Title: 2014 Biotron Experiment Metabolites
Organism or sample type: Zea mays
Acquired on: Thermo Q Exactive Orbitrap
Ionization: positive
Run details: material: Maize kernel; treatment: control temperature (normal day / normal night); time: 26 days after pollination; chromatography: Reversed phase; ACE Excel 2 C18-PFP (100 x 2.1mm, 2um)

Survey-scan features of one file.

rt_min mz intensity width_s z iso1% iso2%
13.34 249.221 1.4e5 7 - - -
13.35 105.111 1.8e5 9 - - -
13.36 287.633 1.9e5 6 - - -
13.36 83.042 1.3e5 4 - - -
13.36 288.633 1.1e5 4 2 31 -
13.36 279.647 1.4e6 6 2 27 -
13.37 294.243 1.6e5 7 - - -
13.38 610.309 1.3e5 5 - - -
13.38 454.293 2.2e5 4 1 28 -
13.39 90.507 8.8e4 4 - - -
13.40 83.081 1.3e5 11 - - -
13.40 315.253 9.3e4 7 - - -
13.40 357.300 1.1e5 5 1 26 -
13.41 297.242 1.3e5 9 1 23 -
13.41 331.284 1.0e5 4 1 22 -
13.41 677.372 8.9e4 4 1 40 -
13.43 81.521 1.2e6 7 - - -
13.43 89.507 2.6e5 4 - - -
13.44 90.507 8.6e4 2 - - -
13.47 269.211 2.9e5 5 1 18 -
13.47 140.068 1.5e6 94 - - -
13.48 90.527 9.1e5 16 - - -
13.48 313.274 3.8e5 7 1 24 -
13.48 485.287 2.4e5 6 1 24 -
13.48 507.270 2.0e5 6 1 27 -
13.48 83.041 1.3e5 4 - - -
13.48 231.211 9.2e4 20 - - -
13.50 94.546 9.0e4 4 - - -
13.51 89.507 2.6e5 2 - - -
13.51 90.507 8.7e4 14 - - -
13.52 83.081 9.3e4 2 - - -
13.52 167.071 3.6e5 4 - - -
13.52 83.053 1.4e5 23 - - -
13.52 83.041 1.3e5 3 - - -
13.55 83.081 1.2e5 3 - - -
13.56 81.521 9.8e5 9 - - -
13.56 201.204 2.0e5 8 - - -
13.56 89.507 2.6e5 3 - - -
13.57 287.650 9.8e4 4 - - -
13.58 267.137 9.8e4 4 2 36 -
13.59 476.276 2.9e5 4 1 26 -
13.59 413.279 1.7e5 94 - - -
13.59 94.546 8.1e4 24 - - -
13.59 467.316 1.3e5 27 1 30 -
13.59 127.112 1.1e5 5 - - -
13.60 89.507 2.6e5 3 - - -
13.60 83.081 1.2e5 1 - - -
13.60 83.053 1.2e5 6 - - -
13.60 215.164 1.1e5 5 - - -
13.61 480.309 9.3e4 4 - - -
13.63 111.541 2.3e5 15 - - -
13.64 457.232 1.3e5 12 1 27 -
13.64 467.278 1.2e5 7 1 29 -
13.64 435.252 2.7e5 11 - - -
13.65 311.222 1.0e5 17 1 24 -
13.65 335.219 2.3e5 6 1 19 -
13.65 167.034 1.5e5 4 - - -
13.65 249.185 1.1e5 5 1 23 -
13.66 89.507 2.7e5 3 - - -
13.66 149.023 1.8e5 4 - - -
13.67 279.159 2.9e5 4 1 17 -
13.67 394.329 8.3e4 5 - - -
13.67 337.274 2.6e5 8 1 24 -
13.67 333.204 1.1e5 9 - - -
13.68 355.284 3.5e5 4 1 24 -
13.68 539.319 3.0e5 4 1 30 -
13.68 534.364 1.8e5 4 1 31 -
13.69 263.237 9.6e4 6 1 24 -
13.70 337.105 6.4e5 4 1 20 -
13.70 313.236 3.0e5 5 1 18 -
13.70 89.507 2.9e5 6 - - -
13.70 149.060 2.4e5 4 1 12 -
13.70 291.253 1.2e5 4 1 13 -
13.71 81.521 8.3e5 8 - - -
13.71 307.224 1.1e5 5 - - -
13.71 417.240 1.0e5 13 - - -
13.71 308.280 1.3e5 4 - - -
13.72 279.232 2.3e5 5 1 22 -
13.73 110.522 3.2e5 14 - - -
13.73 292.225 8.4e4 5 - - -
13.75 421.233 1.2e6 4 1 19 3
13.75 444.309 9.4e4 5 1 21 -
13.75 399.250 1.5e6 5 1 19 3
13.75 457.304 3.7e5 5 1 21 -
13.76 499.314 1.3e5 5 - - -
13.77 90.527 6.5e5 7 - - -
13.77 110.522 3.4e5 2 - - -
13.77 480.309 1.4e5 5 1 22 -
13.79 269.209 3.1e5 4 1 16 -
13.79 247.227 3.1e5 4 1 14 -
13.80 170.096 1.3e5 6 - - -
13.81 90.507 8.8e4 3 - - -
13.82 81.521 6.4e5 2 - - -
13.82 83.069 1.4e5 3 - - -
13.84 110.522 3.7e5 5 - - -
13.84 316.284 1.1e5 4 1 19 -
13.85 105.111 1.8e5 10 - - -
13.85 334.215 8.9e4 5 - - -
13.85 267.647 8.3e4 7 - - -
13.86 81.521 6.2e5 5 - - -
